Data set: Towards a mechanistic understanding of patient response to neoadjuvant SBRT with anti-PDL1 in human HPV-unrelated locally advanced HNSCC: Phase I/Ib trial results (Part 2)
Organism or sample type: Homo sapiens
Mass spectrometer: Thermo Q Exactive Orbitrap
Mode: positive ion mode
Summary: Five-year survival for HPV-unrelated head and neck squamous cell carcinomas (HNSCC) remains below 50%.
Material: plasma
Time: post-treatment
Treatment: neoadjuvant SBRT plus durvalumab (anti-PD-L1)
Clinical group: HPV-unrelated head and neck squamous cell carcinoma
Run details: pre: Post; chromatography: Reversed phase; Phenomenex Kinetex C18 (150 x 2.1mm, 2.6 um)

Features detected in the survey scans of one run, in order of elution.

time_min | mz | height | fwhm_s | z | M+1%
1.95 | 158.998 | 3.5e5 | 6 | - | -
1.95 | 541.224 | 2.3e5 | 1 | - | -
1.95 | 544.337 | 1.5e5 | 3 | 1 | 33
1.95 | 780.551 | 1.3e5 | 13 | - | -
1.95 | 675.543 | 1.1e5 | 8 | - | -
1.95 | 289.640 | 6.4e4 | 2 | - | -
1.95 | 832.584 | 5.5e4 | 5 | - | -
1.95 | 186.986 | 3.1e4 | 3 | - | -
1.95 | 247.144 | 1.9e5 | 1 | - | -
1.95 | 343.285 | 1.8e5 | 4 | 2 | 40
1.95 | 788.615 | 1.5e5 | 7 | 1 | 51
1.95 | 519.243 | 1.4e5 | 1 | - | -
1.95 | 742.573 | 8.0e4 | 5 | 1 | 30
1.95 | 766.573 | 7.5e4 | 8 | 1 | 54
1.95 | 732.553 | 7.3e4 | 8 | - | -
1.95 | 123.964 | 7.1e4 | 6 | - | -
1.95 | 148.987 | 6.8e4 | 6 | - | -
1.95 | 394.295 | 6.4e4 | 1 | - | -
1.95 | 725.556 | 6.4e4 | 4 | - | -
1.95 | 835.603 | 4.9e4 | 2 | - | -
1.95 | 364.232 | 4.8e4 | 1 | - | -
1.95 | 936.540 | 4.6e4 | 2 | - | -
1.95 | 227.200 | 4.4e4 | 3 | - | -
1.95 | 171.100 | 3.9e4 | 3 | - | -
1.95 | 130.159 | 3.7e4 | 2 | - | -
1.95 | 280.162 | 3.6e4 | 2 | - | -
1.95 | 744.552 | 3.5e4 | 2 | - | -
1.96 | 131.962 | 9.6e4 | 4 | - | -
1.96 | 914.558 | 7.8e4 | 1 | - | -
1.96 | 769.592 | 6.0e4 | 7 | - | -
1.96 | 135.117 | 5.6e4 | 2 | - | -
1.97 | 806.568 | 4.5e5 | 12 | 1 | 53
1.97 | 269.258 | 4.2e5 | 2 | 1 | 16
1.97 | 782.568 | 3.3e5 | 9 | 1 | 45
1.97 | 273.169 | 3.2e5 | 2 | - | -
1.97 | 808.583 | 2.9e5 | 6 | 1 | 46
1.97 | 810.599 | 2.9e5 | 7 | 1 | 53
1.97 | 476.144 | 2.5e5 | 2 | - | -
1.97 | 475.146 | 2.4e5 | 2 | - | -
1.97 | 258.590 | 1.9e5 | 1 | 2 | 34
1.97 | 208.096 | 1.6e5 | 2 | - | -
1.97 | 702.562 | 1.5e5 | 4 | - | -
1.97 | 859.429 | 1.5e5 | 1 | 1 | 27
1.97 | 238.576 | 1.3e5 | 2 | - | -
1.97 | 457.183 | 1.3e5 | 2 | - | -
1.97 | 689.558 | 1.2e5 | 8 | 1 | 54
1.97 | 854.473 | 1.0e5 | 1 | - | -
1.97 | 256.190 | 9.4e4 | 1 | - | -
1.97 | 129.958 | 8.8e4 | 6 | - | -
1.97 | 302.305 | 8.5e4 | 1 | - | -
1.97 | 514.357 | 7.2e4 | 1 | - | -
1.97 | 772.584 | 6.2e4 | 2 | - | -
1.97 | 181.122 | 6.2e4 | 2 | - | -
1.97 | 310.154 | 5.2e4 | 3 | - | -
1.97 | 228.268 | 5.1e4 | 3 | - | -
1.97 | 764.522 | 4.6e4 | 5 | - | -
1.97 | 151.111 | 4.0e4 | 3 | - | -
1.97 | 730.537 | 3.9e4 | 3 | - | -
1.97 | 205.122 | 3.7e4 | 2 | - | -
1.97 | 478.330 | 3.3e4 | 3 | - | -
1.97 | 217.984 | 2.9e4 | 2 | - | -
1.97 | 257.174 | 3.7e5 | 2 | 1 | 18
1.97 | 275.185 | 3.5e5 | 2 | - | -
1.97 | 275.148 | 1.1e5 | 1 | - | -
1.97 | 129.091 | 9.7e4 | 2 | - | -
1.97 | 292.175 | 8.2e4 | 1 | - | -
1.97 | 352.290 | 6.1e4 | 5 | 2 | 67
1.97 | 408.747 | 5.3e4 | 3 | - | -
1.97 | 297.130 | 3.6e4 | 1 | - | -
1.97 | 83.123 | 3.5e4 | 3 | - | -
1.97 | 768.553 | 3.4e4 | 3 | - | -
1.97 | 799.667 | 3.3e4 | 3 | - | -
1.98 | 343.295 | 3.0e5 | 2 | 1 | 20
1.98 | 594.311 | 1.3e5 | 1 | - | -
1.98 | 214.180 | 1.0e5 | 2 | - | -
1.98 | 422.325 | 8.3e4 | 1 | - | -
1.98 | 297.167 | 6.4e4 | 2 | - | -
1.98 | 300.289 | 6.1e4 | 1 | - | -
1.98 | 213.196 | 5.2e4 | 3 | - | -
1.98 | 145.033 | 4.2e4 | 4 | - | -
1.98 | 599.265 | 3.8e4 | 2 | - | -
1.98 | 795.608 | 3.8e4 | 1 | - | -
1.98 | 510.354 | 3.4e4 | 3 | - | -
1.98 | 268.263 | 2.5e4 | 2 | - | -
1.98 | 282.279 | 2.5e4 | 2 | - | -
1.98 | 120.025 | 1.6e4 | 3 | - | -
1.98 | 744.586 | 1.5e4 | 3 | - | -
1.99 | 193.122 | 5.3e4 | 5 | - | -
1.99 | 144.138 | 3.5e4 | 1 | - | -
1.99 | 294.242 | 3.0e4 | 2 | - | -
1.99 | 769.558 | 2.3e4 | 3 | - | -
1.99 | 104.952 | 1.6e4 | 4 | - | -
2.00 | 547.274 | 4.8e5 | 1 | 1 | 24
2.00 | 304.299 | 3.2e5 | 2 | 1 | 20
2.00 | 258.279 | 1.2e5 | 2 | - | -
2.00 | 156.138 | 9.3e4 | 1 | - | -
2.00 | 480.344 | 6.7e4 | 2 | 1 | 28
2.00 | 494.295 | 3.8e4 | 1 | - | -
2.00 | 529.264 | 3.8e4 | 2 | - | -
2.00 | 330.263 | 3.0e4 | 2 | - | -
